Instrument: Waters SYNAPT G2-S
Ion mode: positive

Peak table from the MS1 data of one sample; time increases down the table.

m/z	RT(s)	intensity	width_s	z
295.015	609	7.3e2	17	-
347.029	609	7.2e2	20	-
488.971	609	6.8e2	16	-
547.482	609	6.6e2	4	-
835.520	609	6.5e2	7	-
799.483	609	6.3e2	10	2
789.992	609	5.9e2	9	-
839.951	609	5.9e2	22	-
211.010	609	5.8e2	17	-
467.954	609	5.7e2	17	-
700.974	609	5.6e2	9	-
787.995	609	5.5e2	11	-
662.968	609	5.2e2	7	-
103.006	609	5.1e2	20	-
749.996	609	4.9e2	6	2
595.063	609	4.9e2	10	-
189.024	609	4.8e2	15	-
315.003	609	4.7e2	14	-
251.024	609	4.5e2	22	-
573.999	609	4.5e2	14	-
145.028	609	4.3e2	23	-
134.993	609	4.3e2	19	-
142.035	610	1.6e3	25	-
257.014	610	1.6e3	19	-
729.024	610	1.6e3	6	2
680.996	610	1.4e3	9	-
196.027	610	1.2e3	22	-
333.984	610	1.0e3	14	2
478.987	610	9.4e2	13	-
329.989	610	8.7e2	8	2
746.998	610	7.5e2	8	2
197.010	610	7.4e2	11	-
681.058	610	7.3e2	10	-
392.021	610	7.0e2	14	-
209.014	610	6.3e2	12	-
440.481	610	6.2e2	9	-
595.969	610	6.1e2	12	2
756.955	610	5.9e2	18	-
170.048	610	5.8e2	16	-
129.020	610	5.7e2	23	-
177.021	610	5.7e2	17	-
758.986	610	5.2e2	5	-
730.523	610	5.0e2	7	-
699.969	610	5.0e2	11	-
574.998	610	5.0e2	17	-
488.065	610	4.7e2	7	-
476.580	610	4.2e2	10	-
252.977	610	4.2e2	19	-
487.564	610	4.1e2	10	-
175.996	610	4.0e2	26	-
418.014	611	1.5e3	12	2
291.129	611	1.5e3	6	-
195.050	611	1.4e3	18	-
168.032	611	1.2e3	19	-
153.003	611	1.1e3	21	-
238.019	611	8.7e2	20	-
584.986	611	7.5e2	16	-
149.026	611	6.7e2	19	-
450.967	611	6.0e2	18	-
583.077	611	5.8e2	10	2
299.994	611	5.5e2	19	-
764.938	611	5.4e2	17	-
226.010	611	5.1e2	22	-
691.076	611	4.6e2	6	-
226.987	611	4.4e2	18	-
352.998	611	3.9e2	15	-
128.025	611	3.9e2	20	-
309.009	611	3.9e2	16	-
182.972	611	3.8e2	27	-
373.008	612	1.5e3	18	-
290.146	612	1.4e3	6	-
184.073	612	1.3e3	7	-
466.954	612	1.1e3	22	-
114.066	612	1.1e3	19	-
477.081	612	5.2e2	12	-
507.007	612	3.9e2	11	-
346.031	613	9.7e2	10	-
187.027	613	8.9e2	21	-
260.172	613	8.2e2	15	-
476.079	613	6.4e2	15	-
724.336	613	4.7e2	41	-
255.133	615	1.7e3	16	-
241.103	615	1.1e3	14	1
147.113	615	1.1e3	14	-
450.980	615	1.0e3	20	-
196.011	615	9.3e2	15	-
180.102	615	4.6e2	19	-
215.033	615	3.9e2	15	-
643.106	616	1.0e3	14	1
171.026	616	9.2e2	12	-
545.129	616	5.5e2	14	1
167.031	616	5.2e2	8	-
271.113	616	4.5e2	9	-
165.051	616	3.8e2	21	-
715.187	617	1.7e3	10	1
334.950	617	1.6e3	24	-
195.032	617	1.3e3	7	-
429.110	617	1.1e3	16	1
716.187	617	5.9e2	9	1
759.125	617	4.8e2	10	-
366.999	617	4.3e2	14	-
211.093	617	4.0e2	8	-
297.010	618	9.5e2	11	-
400.995	618	5.9e2	5	-
489.017	618	5.7e2	8	-
223.093	618	5.1e2	11	-
452.978	618	4.4e2	6	-
451.983	618	4.3e2	19	-
743.976	619	5.1e2	12	-
658.981	619	4.4e2	4	-
162.981	620	5.7e2	10	-
335.951	620	5.2e2	15	-
646.923	620	4.9e2	11	-
246.132	620	4.3e2	7	-
434.924	620	3.8e2	13	-
835.243	621	5.9e2	16	-
256.116	621	3.8e2	4	-
403.155	622	3.9e2	7	-
138.964	623	6.2e2	18	-
299.109	623	5.7e2	12	-
163.978	623	5.5e2	26	-
331.147	623	4.4e2	18	-
262.140	624	1.3e3	6	-
252.134	624	1.1e3	12	-
722.929	624	4.0e2	13	-
666.242	625	4.4e2	11	-
120.953	626	8.9e2	29	-
350.934	626	5.4e2	12	-
144.102	628	4.7e2	6	-
209.128	629	8.5e2	15	-
233.150	629	6.6e2	10	-
423.191	629	4.9e2	8	-
361.108	631	7.9e2	12	-
260.196	631	7.1e2	10	1
144.138	631	6.6e2	17	-
159.113	631	5.0e2	19	-
430.197	631	4.3e2	8	-
787.173	632	1.7e3	13	1
389.131	632	5.5e2	12	-
343.123	633	1.6e3	8	-
813.332	633	1.1e3	7	1
407.100	633	4.9e2	11	-
127.039	633	3.8e2	11	-
171.149	634	1.2e3	15	1
145.050	634	5.6e2	11	-
688.199	634	4.2e2	12	-
388.394	634	4.0e2	25	1
189.179	635	5.1e2	12	-
253.153	638	4.9e2	7	-
334.961	639	6.3e2	24	-
187.125	639	4.3e2	13	-
315.085	640	4.6e2	12	-
156.063	640	4.0e2	7	-
306.305	642	4.1e2	11	-
156.065	643	6.7e2	23	-
218.930	645	7.9e2	48	-
138.055	647	4.4e2	29	-
316.907	648	5.0e2	15	-
256.118	649	4.9e2	31	-
180.985	650	4.1e2	12	-
302.243	652	1.8e3	16	1
612.180	652	4.9e2	10	-
605.275	652	4.6e2	17	-
128.622	654	8.9e2	12	-
208.169	658	5.4e2	55	-
687.199	659	7.1e2	11	1
179.128	660	1.0e3	14	-
188.176	660	5.3e2	9	-
605.776	660	3.8e2	7	-
686.206	661	9.0e2	11	-
227.110	663	6.4e2	47	-
229.154	664	4.5e2	17	-
310.165	665	4.0e2	11	-
242.642	668	4.8e2	9	2
126.055	669	1.2e3	103	-
487.505	669	4.7e2	39	-
240.268	671	1.6e3	121	1
686.199	672	1.4e3	149	-
369.249	672	1.3e3	12	1
835.237	672	6.1e2	33	-
760.225	681	1.1e3	14	-
362.368	681	8.3e2	106	-
846.306	681	4.1e2	8	-
487.157	682	4.9e2	23	-
381.146	684	5.1e2	25	-
312.979	685	3.9e2	25	-
385.149	687	3.9e2	10	-
471.216	689	1.8e3	14	-
834.232	693	9.3e2	9	-
762.220	693	5.4e2	7	-
212.237	693	5.3e2	25	-
834.238	695	1.3e3	41	-
317.150	695	4.3e2	5	-
298.186	698	4.1e2	14	-
284.331	699	1.1e3	65	-
515.536	699	5.4e2	32	-
573.190	699	4.7e2	9	-
362.362	699	3.8e2	9	-
299.149	700	1.5e3	112	-
388.390	700	5.1e2	7	-
